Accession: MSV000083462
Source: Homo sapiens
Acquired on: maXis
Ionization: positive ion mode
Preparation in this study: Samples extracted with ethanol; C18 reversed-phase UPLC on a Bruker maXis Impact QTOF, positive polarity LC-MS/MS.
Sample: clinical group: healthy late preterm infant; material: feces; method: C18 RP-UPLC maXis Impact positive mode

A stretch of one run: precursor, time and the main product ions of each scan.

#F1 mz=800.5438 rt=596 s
msms = [
    (87.0453, 0.060),
    (99.0824, 0.063),
    (115.0764, 0.082),
    (117.0921, 0.145),
    (157.1066, 0.043),
    (157.1238, 0.057),
    (175.1328, 0.110),
    (186.1260, 0.041),
    (200.1232, 0.030),
    (233.1755, 0.046),
    (313.2023, 0.029),
    (331.2113, 0.025),
    (371.2415, 0.030),
    (387.2353, 0.026),
    (389.2542, 0.095),
    (445.2801, 0.028),
    (447.2974, 0.090),
    (448.2979, 0.025),
    (475.2899, 0.027),
    (505.3355, 0.077),
    (561.3655, 0.027),
    (563.3804, 0.086),
    (621.4209, 0.096),
    (677.4540, 0.025),
    (679.4655, 0.095),
    (737.5087, 0.056),
    (795.5475, 0.052),
    (800.5441, 1.000)
]

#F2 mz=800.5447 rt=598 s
msms = [
    (87.0454, 0.069),
    (99.0805, 0.038),
    (115.0756, 0.062),
    (117.0920, 0.061),
    (157.1206, 0.044),
    (175.1343, 0.060),
    (186.1270, 0.035),
    (200.1229, 0.037),
    (233.1769, 0.022),
    (291.2214, 0.018),
    (319.2139, 0.019),
    (331.2110, 0.021),
    (389.2569, 0.045),
    (417.2459, 0.044),
    (445.2734, 0.019),
    (447.2965, 0.070),
    (475.2943, 0.024),
    (503.3220, 0.022),
    (505.3375, 0.052),
    (533.3304, 0.022),
    (563.3795, 0.070),
    (619.4103, 0.031),
    (621.4216, 0.059),
    (649.4080, 0.025),
    (679.4612, 0.062),
    (737.5010, 0.046),
    (795.5540, 0.028),
    (800.5438, 1.000)
]

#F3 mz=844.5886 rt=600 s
msms = [
    (99.0828, 0.022),
    (117.0921, 0.053),
    (157.1052, 0.028),
    (157.1250, 0.034),
    (175.1336, 0.042),
    (186.1248, 0.048),
    (215.1454, 0.022),
    (233.1765, 0.025),
    (244.1662, 0.012),
    (331.2123, 0.020),
    (371.2433, 0.013),
    (389.2541, 0.044),
    (447.2956, 0.058),
    (448.2999, 0.022),
    (505.3379, 0.060),
    (506.3426, 0.020),
    (561.3619, 0.013),
    (563.3808, 0.055),
    (564.3846, 0.020),
    (621.4206, 0.059),
    (622.4277, 0.023),
    (679.4662, 0.057),
    (680.4668, 0.016),
    (737.5059, 0.036),
    (738.5032, 0.018),
    (795.5460, 0.027),
    (796.5510, 0.014),
    (844.5885, 1.000)
]

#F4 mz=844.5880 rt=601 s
msms = [
    (81.0327, 0.012),
    (99.0817, 0.020),
    (115.0761, 0.012),
    (117.0918, 0.061),
    (157.1044, 0.028),
    (157.1223, 0.027),
    (175.1341, 0.053),
    (186.1269, 0.041),
    (215.1472, 0.026),
    (233.1771, 0.033),
    (244.1679, 0.015),
    (313.1992, 0.016),
    (331.2157, 0.022),
    (389.2534, 0.052),
    (447.2976, 0.060),
    (448.3016, 0.020),
    (505.3392, 0.061),
    (563.3811, 0.078),
    (564.3834, 0.021),
    (621.4227, 0.062),
    (622.4258, 0.019),
    (679.4638, 0.061),
    (680.4612, 0.019),
    (737.5082, 0.046),
    (738.5133, 0.016),
    (795.5467, 0.032),
    (796.5572, 0.013),
    (844.5884, 1.000)
]

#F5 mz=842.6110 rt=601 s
msms = [
    (99.0814, 0.274),
    (115.0781, 0.292),
    (117.0923, 0.964),
    (157.1061, 0.333),
    (157.1241, 0.503),
    (175.1340, 0.832),
    (186.1257, 0.490),
    (215.1471, 0.333),
    (233.1767, 0.591),
    (244.1682, 0.262),
    (273.1903, 0.226),
    (291.2200, 0.224),
    (313.1969, 0.225),
    (331.2110, 0.245),
    (389.2538, 0.588),
    (447.2939, 0.956),
    (448.3010, 0.235),
    (505.3383, 1.000),
    (563.3802, 0.976),
    (564.3875, 0.284),
    (621.4225, 0.934),
    (622.4276, 0.335),
    (679.4636, 0.962),
    (680.4706, 0.285),
    (737.5048, 0.596),
    (738.5066, 0.297),
    (795.5493, 0.435),
    (796.5598, 0.216)
]

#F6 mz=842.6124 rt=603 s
msms = [
    (87.0445, 0.228),
    (99.0820, 0.272),
    (115.0765, 0.372),
    (117.0923, 1.000),
    (157.1052, 0.452),
    (157.1225, 0.449),
    (175.1340, 0.851),
    (186.1249, 0.600),
    (215.1460, 0.260),
    (233.1747, 0.502),
    (244.1683, 0.241),
    (313.1989, 0.272),
    (331.2156, 0.300),
    (389.2537, 0.689),
    (447.2958, 0.974),
    (448.3016, 0.251),
    (505.3372, 0.984),
    (506.3414, 0.306),
    (563.3799, 0.967),
    (564.3836, 0.392),
    (621.4217, 0.999),
    (622.4262, 0.241),
    (679.4625, 0.808),
    (680.4672, 0.274),
    (737.5067, 0.627),
    (738.5099, 0.312),
    (795.5479, 0.550),
    (796.5553, 0.276)
]

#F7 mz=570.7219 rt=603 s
msms = [
    (117.0920, 0.019),
    (155.0804, 0.033),
    (174.0739, 0.077),
    (175.0711, 0.020),
    (203.0951, 0.055),
    (204.0913, 0.040),
    (209.0317, 0.034),
    (232.1140, 0.073),
    (233.1110, 0.030),
    (247.0507, 0.048),
    (249.0662, 0.076),
    (251.0612, 0.023),
    (261.1375, 0.025),
    (305.0927, 0.020),
    (307.1089, 0.042),
    (313.2007, 0.025),
    (337.1045, 0.020),
    (365.1464, 0.049),
    (389.2507, 0.039),
    (423.1900, 0.035),
    (447.2916, 0.028),
    (481.2307, 0.021),
    (496.3326, 0.020),
    (505.3363, 0.058),
    (539.2754, 0.044),
    (563.3792, 0.030),
    (568.4958, 0.021),
    (570.7231, 1.000)
]

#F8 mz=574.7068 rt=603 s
msms = [
    (174.0734, 0.261),
    (175.0706, 0.162),
    (183.0789, 0.117),
    (203.0943, 0.235),
    (204.0915, 0.099),
    (207.0185, 0.129),
    (209.0327, 0.131),
    (232.1137, 0.193),
    (247.0492, 0.223),
    (249.0638, 0.311),
    (251.0599, 0.107),
    (261.1378, 0.103),
    (289.0952, 0.096),
    (307.1052, 0.219),
    (337.1065, 0.133),
    (365.1465, 0.235),
    (367.1447, 0.097),
    (389.2563, 0.132),
    (423.1912, 0.116),
    (447.2952, 0.181),
    (481.2289, 0.130),
    (505.3408, 0.169),
    (539.2758, 0.139),
    (563.3807, 0.224),
    (571.0558, 0.208),
    (571.3911, 1.000),
    (571.7264, 0.498),
    (572.0656, 0.153)
]

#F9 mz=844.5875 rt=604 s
msms = [
    (99.0814, 0.017),
    (115.0764, 0.015),
    (117.0924, 0.050),
    (157.1042, 0.025),
    (157.1223, 0.018),
    (175.1340, 0.037),
    (186.1256, 0.034),
    (215.1471, 0.015),
    (233.1774, 0.022),
    (244.1672, 0.014),
    (313.1991, 0.014),
    (371.2418, 0.014),
    (389.2528, 0.040),
    (447.2944, 0.062),
    (448.2991, 0.016),
    (505.3377, 0.061),
    (506.3415, 0.019),
    (563.3807, 0.064),
    (564.3818, 0.017),
    (621.4211, 0.061),
    (622.4237, 0.020),
    (679.4623, 0.052),
    (680.4673, 0.025),
    (737.5082, 0.037),
    (738.5088, 0.017),
    (795.5500, 0.030),
    (796.5499, 0.013),
    (844.5884, 1.000)
]

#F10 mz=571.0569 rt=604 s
msms = [
    (117.0930, 0.025),
    (155.0805, 0.052),
    (157.1048, 0.026),
    (174.0731, 0.103),
    (175.1362, 0.027),
    (203.0935, 0.079),
    (204.0928, 0.045),
    (207.0166, 0.023),
    (209.0315, 0.065),
    (232.1139, 0.082),
    (233.1117, 0.034),
    (247.0491, 0.072),
    (249.0639, 0.092),
    (251.0621, 0.031),
    (261.1358, 0.039),
    (305.0924, 0.024),
    (307.1060, 0.041),
    (313.2040, 0.025),
    (347.1416, 0.027),
    (365.1465, 0.040),
    (389.2544, 0.040),
    (409.2658, 0.031),
    (423.1910, 0.038),
    (447.2962, 0.052),
    (481.2300, 0.038),
    (505.3386, 0.054),
    (563.3760, 0.065),
    (571.0569, 1.000)
]

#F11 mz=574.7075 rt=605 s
msms = [
    (155.0808, 0.088),
    (174.0743, 0.386),
    (175.0708, 0.161),
    (203.0948, 0.173),
    (207.0196, 0.117),
    (209.0334, 0.287),
    (211.0299, 0.107),
    (232.1157, 0.136),
    (247.0481, 0.220),
    (249.0628, 0.335),
    (251.0584, 0.140),
    (289.0964, 0.102),
    (305.0904, 0.116),
    (307.1087, 0.213),
    (337.1053, 0.121),
    (347.1419, 0.092),
    (365.1472, 0.180),
    (389.2492, 0.092),
    (423.1898, 0.172),
    (447.2956, 0.147),
    (481.2278, 0.126),
    (505.3368, 0.172),
    (539.2751, 0.158),
    (563.3818, 0.303),
    (571.0579, 0.241),
    (571.3917, 1.000),
    (571.7266, 0.546),
    (572.0618, 0.178)
]

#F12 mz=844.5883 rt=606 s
msms = [
    (99.0811, 0.020),
    (115.0757, 0.016),
    (117.0918, 0.057),
    (157.1051, 0.019),
    (157.1234, 0.024),
    (175.1346, 0.035),
    (186.1254, 0.034),
    (215.1461, 0.010),
    (233.1760, 0.019),
    (313.2027, 0.013),
    (331.2117, 0.017),
    (371.2444, 0.014),
    (389.2541, 0.039),
    (447.2954, 0.060),
    (448.2991, 0.017),
    (505.3372, 0.062),
    (506.3404, 0.014),
    (563.3790, 0.055),
    (564.3798, 0.015),
    (621.4214, 0.058),
    (622.4284, 0.020),
    (679.4639, 0.054),
    (680.4692, 0.018),
    (737.5085, 0.039),
    (738.5104, 0.022),
    (795.5496, 0.027),
    (796.5515, 0.017),
    (844.5881, 1.000)
]

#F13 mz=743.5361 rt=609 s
msms = [
    (99.0805, 0.519),
    (117.0900, 0.571),
    (157.1252, 0.638),
    (175.1346, 0.872),
    (186.1236, 0.562),
    (215.1460, 0.348),
    (233.1751, 0.463),
    (244.1693, 0.335),
    (313.1996, 0.371),
    (380.2484, 0.521),
    (380.7506, 0.366),
    (389.2572, 0.517),
    (409.2708, 0.791),
    (438.2909, 0.811),
    (447.2971, 0.872),
    (467.3120, 1.000),
    (467.8123, 0.694),
    (496.3357, 0.769),
    (496.8307, 0.393),
    (505.3378, 0.955),
    (525.3533, 0.829),
    (554.3815, 0.586),
    (563.3794, 0.586),
    (583.3918, 0.342),
    (621.4221, 0.746),
    (679.4663, 0.867),
    (680.4638, 0.342),
    (737.5054, 0.895)
]

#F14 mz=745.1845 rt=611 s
msms = [
    (81.0323, 0.037),
    (117.0925, 0.062),
    (157.1023, 0.033),
    (157.1233, 0.051),
    (175.1347, 0.059),
    (371.2447, 0.049),
    (380.2525, 0.052),
    (389.2540, 0.072),
    (409.2729, 0.070),
    (438.2936, 0.086),
    (438.7862, 0.038),
    (447.2942, 0.073),
    (467.3145, 0.077),
    (467.8156, 0.057),
    (496.3336, 0.088),
    (505.3365, 0.058),
    (506.3371, 0.035),
    (525.3545, 0.078),
    (525.8559, 0.038),
    (554.3739, 0.044),
    (554.8815, 0.047),
    (563.3846, 0.043),
    (621.4225, 0.073),
    (679.4644, 0.035),
    (680.4672, 0.037),
    (737.5143, 0.058),
    (738.5018, 0.035),
    (745.1844, 1.000)
]

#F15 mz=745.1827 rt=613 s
msms = [
    (117.0928, 0.091),
    (157.1230, 0.054),
    (175.1332, 0.068),
    (186.1240, 0.068),
    (233.1766, 0.058),
    (331.2136, 0.046),
    (351.2305, 0.048),
    (380.2436, 0.071),
    (389.2552, 0.074),
    (409.2711, 0.087),
    (438.2908, 0.075),
    (438.7849, 0.043),
    (447.2936, 0.076),
    (467.3139, 0.147),
    (467.8134, 0.046),
    (496.3371, 0.080),
    (496.8338, 0.040),
    (505.3372, 0.069),
    (525.3584, 0.095),
    (525.8568, 0.041),
    (554.3764, 0.048),
    (554.8780, 0.044),
    (563.3799, 0.056),
    (583.3979, 0.047),
    (621.4254, 0.063),
    (679.4600, 0.075),
    (737.5044, 0.062),
    (745.1866, 1.000)
]

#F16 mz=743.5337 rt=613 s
msms = [
    (117.0924, 0.599),
    (157.1229, 0.457),
    (175.1327, 0.350),
    (215.1484, 0.260),
    (233.1776, 0.449),
    (351.2273, 0.348),
    (380.2472, 0.640),
    (389.2543, 0.414),
    (409.2724, 0.524),
    (409.7724, 0.297),
    (438.2928, 1.000),
    (438.7907, 0.271),
    (439.2992, 0.256),
    (447.3014, 0.514),
    (467.3124, 0.807),
    (467.8123, 0.503),
    (496.3313, 0.512),
    (496.8262, 0.392),
    (505.3349, 0.594),
    (525.3559, 0.575),
    (554.3711, 0.359),
    (554.8768, 0.335),
    (563.3812, 0.624),
    (583.4009, 0.252),
    (583.8965, 0.252),
    (621.4234, 0.436),
    (679.4645, 0.628),
    (737.5071, 0.555)
]

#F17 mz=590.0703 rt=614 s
msms = [
    (117.0924, 0.029),
    (154.0588, 0.017),
    (174.0730, 0.078),
    (175.0701, 0.033),
    (175.1356, 0.017),
    (186.1259, 0.017),
    (203.0948, 0.052),
    (204.0936, 0.018),
    (209.0327, 0.040),
    (232.1172, 0.044),
    (233.1108, 0.021),
    (247.0455, 0.021),
    (249.0645, 0.069),
    (251.0601, 0.023),
    (261.1371, 0.030),
    (307.1086, 0.034),
    (351.2263, 0.019),
    (365.1507, 0.026),
    (371.2420, 0.020),
    (380.2495, 0.020),
    (389.2514, 0.034),
    (447.2939, 0.059),
    (467.3165, 0.018),
    (481.2339, 0.028),
    (505.3370, 0.049),
    (539.2778, 0.025),
    (563.3784, 0.052),
    (590.0691, 1.000)
]

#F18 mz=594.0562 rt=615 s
msms = [
    (155.0804, 0.049),
    (174.0743, 0.210),
    (175.0718, 0.059),
    (203.0943, 0.169),
    (204.0918, 0.068),
    (209.0334, 0.134),
    (232.1165, 0.073),
    (247.0501, 0.104),
    (249.0639, 0.167),
    (251.0596, 0.058),
    (289.0942, 0.057),
    (305.0916, 0.061),
    (307.1060, 0.112),
    (309.0990, 0.049),
    (365.1479, 0.120),
    (367.1469, 0.053),
    (389.2531, 0.059),
    (423.1897, 0.089),
    (447.2963, 0.076),
    (481.2302, 0.056),
    (505.3347, 0.119),
    (539.2734, 0.080),
    (563.3774, 0.169),
    (590.4043, 0.283),
    (590.7399, 1.000),
    (591.0733, 0.466),
    (591.4069, 0.219),
    (591.7463, 0.073)
]

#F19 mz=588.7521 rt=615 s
msms = [
    (115.0784, 0.362),
    (117.0904, 0.386),
    (155.0795, 0.557),
    (174.0739, 0.689),
    (175.1352, 0.351),
    (203.0939, 1.000),
    (232.1130, 0.877),
    (247.0502, 0.318),
    (249.0652, 0.617),
    (251.0578, 0.248),
    (261.1340, 0.451),
    (307.1047, 0.303),
    (313.1977, 0.231),
    (331.2115, 0.328),
    (365.1455, 0.265),
    (371.2416, 0.291),
    (380.2528, 0.399),
    (389.2522, 0.823),
    (409.2718, 0.387),
    (409.7731, 0.227),
    (438.2889, 0.278),
    (447.3008, 0.719),
    (496.3369, 0.254),
    (505.3367, 0.759),
    (506.3408, 0.224),
    (539.2744, 0.247),
    (558.0184, 0.418),
    (563.3770, 0.779)
]

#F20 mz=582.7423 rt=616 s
msms = [
    (99.0817, 0.195),
    (115.0760, 0.297),
    (117.0916, 0.581),
    (157.1227, 0.309),
    (174.0725, 0.365),
    (175.1347, 0.423),
    (186.1251, 0.242),
    (203.0953, 0.199),
    (232.1154, 0.192),
    (255.1613, 0.193),
    (313.1996, 0.367),
    (331.2093, 0.297),
    (351.2270, 0.345),
    (371.2446, 0.317),
    (380.2480, 0.501),
    (387.2378, 0.220),
    (389.2547, 0.768),
    (409.2690, 0.666),
    (409.7719, 0.302),
    (438.2916, 0.644),
    (447.2969, 1.000),
    (448.2980, 0.199),
    (467.3134, 0.672),
    (496.3331, 0.365),
    (503.3203, 0.241),
    (505.3355, 0.737),
    (525.3523, 0.208),
    (563.3816, 0.462)
]

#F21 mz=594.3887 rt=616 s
msms = [
    (99.0820, 0.103),
    (155.0805, 0.111),
    (174.0740, 0.433),
    (175.0722, 0.190),
    (203.0941, 0.262),
    (204.0914, 0.116),
    (209.0316, 0.342),
    (211.0277, 0.126),
    (232.1153, 0.314),
    (247.0480, 0.275),
    (249.0635, 0.388),
    (251.0600, 0.167),
    (261.1366, 0.136),
    (305.0905, 0.143),
    (307.1048, 0.266),
    (365.1500, 0.257),
    (389.2543, 0.203),
    (423.1918, 0.178),
    (447.2955, 0.223),
    (481.2323, 0.201),
    (505.3367, 0.210),
    (539.2722, 0.131),
    (563.3762, 0.280),
    (590.4012, 0.136),
    (590.7377, 0.513),
    (591.0715, 1.000),
    (591.4069, 0.450),
    (591.7441, 0.101)
]

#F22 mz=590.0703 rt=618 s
msms = [
    (117.0918, 0.016),
    (155.0797, 0.023),
    (174.0735, 0.060),
    (175.0703, 0.017),
    (175.1343, 0.016),
    (203.0942, 0.033),
    (209.0295, 0.015),
    (232.1152, 0.042),
    (233.1138, 0.021),
    (247.0478, 0.018),
    (249.0634, 0.053),
    (261.1354, 0.023),
    (307.1078, 0.018),
    (313.2020, 0.014),
    (331.2122, 0.015),
    (365.1464, 0.027),
    (380.2484, 0.017),
    (389.2505, 0.035),
    (409.2704, 0.019),
    (423.1895, 0.022),
    (438.2899, 0.014),
    (447.2971, 0.049),
    (467.8118, 0.014),
    (481.2329, 0.018),
    (505.3368, 0.051),
    (539.2771, 0.017),
    (563.3763, 0.045),
    (590.0690, 1.000)
]

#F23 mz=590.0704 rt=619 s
msms = [
    (115.0761, 0.018),
    (117.0930, 0.027),
    (155.0798, 0.032),
    (174.0743, 0.067),
    (175.0709, 0.027),
    (203.0942, 0.051),
    (204.0913, 0.022),
    (209.0317, 0.029),
    (232.1152, 0.050),
    (233.1131, 0.026),
    (247.0508, 0.027),
    (249.0641, 0.048),
    (261.1373, 0.023),
    (307.1049, 0.021),
    (331.2127, 0.023),
    (365.1493, 0.030),
    (371.2408, 0.017),
    (380.2493, 0.027),
    (389.2545, 0.052),
    (409.2713, 0.022),
    (423.1883, 0.022),
    (447.2965, 0.053),
    (448.3012, 0.019),
    (481.2373, 0.019),
    (505.3348, 0.041),
    (539.2772, 0.029),
    (563.3824, 0.056),
    (590.0691, 1.000)
]

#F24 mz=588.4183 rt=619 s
msms = [
    (117.0929, 0.432),
    (155.0804, 0.856),
    (174.0733, 1.000),
    (175.0737, 0.290),
    (203.0942, 0.974),
    (204.0912, 0.256),
    (232.1152, 0.621),
    (233.1114, 0.304),
    (249.0667, 0.648),
    (261.1357, 0.386),
    (313.2000, 0.331),
    (331.2108, 0.354),
    (365.1434, 0.284),
    (380.2505, 0.283),
    (389.2537, 0.774),
    (409.2701, 0.321),
    (438.2912, 0.415),
    (447.2971, 0.849),
    (448.2992, 0.242),
    (467.3125, 0.260),
    (467.8105, 0.235),
    (496.3322, 0.246),
    (505.3349, 0.804),
    (506.3465, 0.297),
    (539.2758, 0.300),
    (558.0190, 0.292),
    (563.3853, 0.637),
    (564.3826, 0.312)
]

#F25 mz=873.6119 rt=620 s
msms = [
    (99.0810, 0.022),
    (115.0753, 0.024),
    (117.0914, 0.074),
    (157.1056, 0.031),
    (157.1236, 0.023),
    (175.1356, 0.057),
    (186.1252, 0.057),
    (215.1474, 0.028),
    (233.1786, 0.032),
    (331.2108, 0.022),
    (389.2527, 0.050),
    (447.2943, 0.054),
    (448.2947, 0.018),
    (505.3348, 0.068),
    (563.3773, 0.062),
    (564.3846, 0.019),
    (621.4214, 0.075),
    (622.4231, 0.020),
    (679.4656, 0.051),
    (680.4651, 0.031),
    (737.5087, 0.051),
    (738.5034, 0.023),
    (795.5489, 0.030),
    (796.5475, 0.016),
    (853.5959, 0.034),
    (854.5885, 0.018),
    (871.1178, 0.017),
    (873.6102, 1.000)
]

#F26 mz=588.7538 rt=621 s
msms = [
    (117.0926, 0.289),
    (155.0798, 0.649),
    (174.0732, 1.000),
    (175.0701, 0.270),
    (175.1355, 0.210),
    (203.0944, 0.723),
    (204.0926, 0.274),
    (232.1157, 0.766),
    (233.1156, 0.204),
    (247.0482, 0.280),
    (249.0644, 0.689),
    (261.1355, 0.422),
    (307.1004, 0.232),
    (313.2075, 0.223),
    (331.2106, 0.285),
    (351.2300, 0.234),
    (380.2481, 0.259),
    (389.2509, 0.842),
    (409.2715, 0.338),
    (438.2966, 0.407),
    (447.2886, 0.633),
    (448.3020, 0.232),
    (467.8108, 0.204),
    (481.2312, 0.292),
    (505.3386, 0.523),
    (558.0209, 0.622),
    (563.3764, 0.644),
    (586.0465, 0.341)
]

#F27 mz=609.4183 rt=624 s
msms = [
    (115.0766, 0.025),
    (117.0918, 0.023),
    (155.0793, 0.042),
    (174.0740, 0.036),
    (175.0721, 0.029),
    (175.1331, 0.026),
    (203.0943, 0.046),
    (232.1143, 0.041),
    (233.1130, 0.022),
    (233.1764, 0.023),
    (247.0503, 0.024),
    (249.0668, 0.048),
    (261.1369, 0.028),
    (266.2855, 0.021),
    (290.1610, 0.023),
    (307.1109, 0.021),
    (313.2021, 0.027),
    (380.2496, 0.024),
    (389.2551, 0.033),
    (409.2653, 0.036),
    (438.2883, 0.025),
    (447.2948, 0.061),
    (467.8107, 0.021),
    (505.3355, 0.053),
    (525.3651, 0.031),
    (563.3857, 0.042),
    (564.3815, 0.020),
    (609.4174, 1.000)
]

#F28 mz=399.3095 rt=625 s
msms = [
    (115.9655, 0.136),
    (116.9744, 0.071),
    (133.9767, 0.055),
    (163.0775, 0.048),
    (396.4240, 0.078),
    (399.3095, 1.000)
]

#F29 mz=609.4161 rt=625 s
msms = [
    (115.0765, 0.027),
    (117.0917, 0.033),
    (155.0807, 0.033),
    (157.1064, 0.016),
    (174.0729, 0.049),
    (175.0738, 0.024),
    (175.1355, 0.026),
    (203.0943, 0.040),
    (209.0327, 0.020),
    (232.1156, 0.043),
    (247.0518, 0.016),
    (249.0668, 0.032),
    (261.1382, 0.024),
    (307.1057, 0.019),
    (331.2117, 0.022),
    (351.2235, 0.030),
    (365.1469, 0.024),
    (371.2449, 0.026),
    (389.2518, 0.060),
    (409.2706, 0.023),
    (438.2894, 0.019),
    (447.2975, 0.041),
    (467.3111, 0.030),
    (481.2342, 0.025),
    (505.3319, 0.041),
    (525.3540, 0.016),
    (563.3799, 0.054),
    (609.4166, 1.000)
]

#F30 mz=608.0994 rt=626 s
msms = [
    (117.0925, 0.641),
    (155.0791, 0.316),
    (174.0731, 0.759),
    (175.0707, 0.456),
    (175.1347, 0.388),
    (186.1259, 0.394),
    (203.0937, 0.712),
    (232.1145, 0.722),
    (233.1178, 0.347),
    (249.0649, 0.319),
    (261.1329, 0.383),
    (290.1589, 0.399),
    (313.2017, 0.294),
    (331.2126, 0.443),
    (371.2440, 0.353),
    (380.2468, 0.292),
    (389.2523, 0.955),
    (409.2735, 0.583),
    (409.7704, 0.339),
    (438.2912, 0.574),
    (447.2960, 1.000),
    (448.2968, 0.322),
    (467.3104, 0.439),
    (467.8216, 0.297),
    (496.3307, 0.458),
    (496.8321, 0.402),
    (505.3361, 0.740),
    (563.3754, 0.794)
]
